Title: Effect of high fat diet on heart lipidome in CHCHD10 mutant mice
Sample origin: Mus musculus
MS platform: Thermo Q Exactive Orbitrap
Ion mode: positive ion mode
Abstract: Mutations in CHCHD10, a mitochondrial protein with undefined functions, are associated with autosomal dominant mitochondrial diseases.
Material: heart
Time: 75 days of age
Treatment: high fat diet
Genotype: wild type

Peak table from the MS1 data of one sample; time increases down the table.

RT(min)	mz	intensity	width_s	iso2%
14.11	777.5223	3.4e5	4	-
14.15	937.5261	6.3e6	21	20
14.15	808.5105	2.8e6	12	-
14.15	723.5374	1.7e6	9	-
14.15	953.4998	1.7e6	16	-
14.15	910.5066	8.6e5	6	-
14.15	889.6201	7.0e5	6	-
14.15	705.5241	4.8e5	8	-
14.15	874.5538	4.4e5	6	-
14.17	985.6745	1.1e6	19	-
14.17	950.5236	9.0e5	5	-
14.17	728.5218	8.4e5	6	-
14.17	434.7605	8.0e5	3	-
14.19	849.5414	1.2e6	14	-
14.19	842.5621	9.0e5	14	-
14.21	853.0514	5.1e6	15	-
14.21	870.5243	4.5e6	17	-
14.21	920.5369	2.6e6	17	-
14.21	841.5524	1.5e6	13	-
14.23	832.6556	2.2e6	8	-
14.23	887.0492	9.6e5	12	-
14.25	768.5527	1.3e6	12	-
14.25	989.5364	1.3e6	13	-
14.25	914.5211	1.3e6	10	-
14.25	930.4934	1.1e6	13	-
14.26	911.5120	4.9e5	36	-
14.28	834.5265	2.7e6	13	-
14.28	854.0514	9.4e5	15	-
14.28	705.5509	8.5e5	5	-
14.30	874.6035	1.1e6	22	-
14.30	892.5286	9.6e5	7	-
14.32	704.5200	1.7e6	26	-
14.32	736.4911	1.6e6	10	-
14.32	915.5249	7.8e5	15	-
14.32	857.5210	4.8e5	6	-
14.34	954.5040	5.9e5	6	-
14.36	939.5296	1.4e6	7	-
14.36	910.5049	1.0e6	8	-
14.36	986.6756	5.3e5	5	-
14.36	339.2888	4.5e5	5	-
14.38	888.6209	1.3e6	28	-
14.38	434.7600	5.0e5	10	-
14.40	875.6085	4.0e5	8	-
14.42	774.5648	7.4e5	10	-
14.42	786.5021	6.5e5	13	-
14.42	338.3408	4.8e5	40	-
14.44	881.5120	7.2e6	12	18
14.44	859.5294	5.8e6	13	-
14.44	818.5077	5.4e5	19	-
14.44	623.5020	4.9e5	10	-
14.46	802.5344	1.8e6	23	-
14.46	903.4936	1.5e6	9	16
14.46	897.4853	1.2e6	10	19
14.48	764.5181	2.4e6	15	14
14.48	834.4988	1.2e6	10	-
14.48	810.5929	6.4e5	16	-
14.50	826.5904	4.4e5	19	-
14.50	850.4747	4.2e5	10	-
14.50	850.5912	3.7e5	12	-
14.52	738.5062	5.8e5	14	-
14.52	798.5625	4.8e5	15	-
14.52	737.5778	3.9e5	10	-
14.54	820.5828	2.6e6	12	14
14.54	770.5104	6.2e5	12	-
14.54	339.2885	3.8e5	14	-
14.54	931.5180	3.8e5	16	-
14.56	742.5380	3.5e5	12	-
14.57	923.4995	1.7e6	13	24
14.57	906.5981	7.8e5	12	-
14.57	842.5061	6.0e5	11	-
14.59	826.5341	2.1e6	12	-
14.59	784.4865	1.8e6	12	-
14.59	930.6039	9.1e5	12	22
14.59	768.4926	5.5e5	13	-
14.59	939.4667	4.4e5	14	-
14.59	800.4608	4.0e5	12	26
14.61	762.5411	2.6e6	12	-
14.61	752.5184	2.2e6	13	-
14.61	929.5098	1.9e6	15	-
14.69	838.5343	6.3e5	13	-
14.69	928.5892	6.1e5	16	-
14.71	429.3717	3.8e6	12	7
14.79	857.5153	3.2e6	9	-
14.79	814.5329	1.7e6	13	-
14.79	879.4939	5.6e5	9	-
14.81	575.5020	6.1e6	12	8
14.81	704.5214	3.4e6	13	11
14.81	784.5129	7.1e5	13	-
14.81	738.6466	3.4e5	15	-
14.83	873.4824	5.1e5	8	-
14.85	835.5293	3.3e6	12	24
14.85	788.5570	2.3e6	14	-
14.85	894.5410	6.5e5	8	-
14.87	807.6326	2.5e6	8	-
14.87	864.6169	1.3e6	12	-
14.87	817.5595	1.2e6	7	-
14.87	965.5421	1.1e6	12	-
14.87	850.6065	7.1e5	13	-
14.87	826.0412	6.9e5	8	-
14.87	686.1806	6.0e5	14	-
14.89	913.5255	3.9e6	15	27
14.89	829.0522	2.6e6	10	-
14.89	961.6725	6.1e5	16	-
14.91	810.5278	2.0e6	8	-
14.91	896.5332	1.7e6	13	-
14.91	890.5216	9.7e5	12	-
14.91	886.5060	7.1e5	12	-
14.91	926.5246	6.1e5	13	-
14.91	868.0250	4.7e5	8	-
14.91	651.5330	4.5e5	28	-
14.91	714.5069	4.5e5	9	-
14.91	422.7615	4.3e5	6	-
14.93	906.4884	8.8e5	8	-
14.93	825.5377	6.3e5	9	-
14.93	809.6813	4.4e5	16	-
14.94	806.6305	5.2e6	15	-
14.94	806.4441	1.4e6	14	-
14.94	863.5540	8.0e5	13	-
14.94	630.4939	5.0e5	10	-
14.96	806.7124	7.8e5	15	-
14.98	820.5812	5.5e6	15	-
14.98	883.5301	2.9e6	13	-
14.98	841.5549	6.4e5	12	-
14.98	734.5702	4.8e5	15	-
14.98	899.4964	4.2e5	6	-
15.00	861.5448	4.2e6	12	-
15.02	846.5995	1.5e6	14	-
15.02	816.5176	4.1e5	8	-
15.08	764.5568	4.7e6	14	16
15.08	870.5374	2.4e6	16	-
15.08	647.5014	2.1e6	13	17
15.08	599.5019	1.2e6	12	-
15.08	889.6422	7.9e5	13	-
15.08	600.5050	7.5e5	9	-
15.08	771.5161	3.9e5	12	-
15.08	752.5163	3.5e5	9	-
15.10	826.4760	5.8e6	13	17
15.10	795.5122	5.9e5	17	-
15.10	840.5461	5.9e5	19	-
15.10	844.4392	4.2e5	12	48
15.10	888.4420	3.4e5	10	-
15.12	626.2136	1.0e6	15	35
15.12	803.5374	9.6e5	21	-
15.12	483.4600	4.4e5	12	-
15.14	464.4454	2.0e6	12	12
15.14	813.5118	7.9e5	12	-
15.14	734.5455	5.6e5	10	-
15.14	848.4567	4.9e5	14	-
15.16	721.5842	3.1e6	12	15
15.16	482.4559	8.3e5	12	-
15.16	939.5401	6.7e5	17	-
15.16	504.4376	5.8e5	12	-
15.18	711.5398	3.4e6	10	10
15.18	366.3722	3.2e6	9	-
15.18	792.5157	2.7e6	12	37
15.18	832.4837	2.4e6	16	14
15.18	850.5926	1.9e6	14	17
15.18	802.5350	1.8e6	19	-
15.18	811.6036	9.9e5	17	-
15.18	796.5831	8.4e5	13	-
15.18	834.5259	6.5e5	17	-
15.18	692.5207	6.0e5	10	-
15.18	814.4960	5.6e5	15	-
15.18	818.5089	5.3e5	12	-
15.18	727.5128	5.2e5	10	-
15.18	842.4381	4.8e5	10	-
15.18	1037.5883	3.8e5	12	-
15.20	743.5664	4.2e5	13	-
15.20	505.4423	3.4e5	10	-
15.23	760.4831	7.2e5	10	-
15.25	371.3152	3.4e6	666	-
15.25	388.3413	6.5e5	63	-
15.27	738.5054	4.6e6	13	13
15.27	340.3566	5.2e5	9	-
15.29	767.5393	4.4e5	15	-
15.29	761.4901	3.7e5	8	-
15.29	863.5097	3.7e5	22	-
15.31	889.5261	3.9e6	15	17
15.31	810.6009	1.7e6	19	-
15.33	782.6272	4.6e6	14	13
15.33	822.5971	2.1e6	16	-
15.33	738.5414	1.9e6	13	14
15.33	805.0498	1.6e6	10	-
15.33	872.5344	1.5e6	14	-
15.33	783.6679	1.1e6	8	-
15.33	882.4903	8.5e5	12	-
15.33	836.5542	6.9e5	8	-
15.33	841.6234	6.5e5	20	-
15.33	794.0568	6.3e5	13	-
15.33	902.5258	4.4e5	14	-
15.33	812.6034	3.5e5	14	-
15.35	786.5282	1.0e6	13	-
15.35	1087.6814	4.2e5	9	-
15.37	844.5794	9.1e5	13	-
15.37	1195.8295	8.0e5	8	-
15.37	884.4945	7.8e5	12	-
15.37	826.5957	6.2e5	26	-
15.37	941.5384	5.1e5	13	-
15.37	924.5040	4.8e5	12	-
15.37	991.4864	4.2e5	9	-
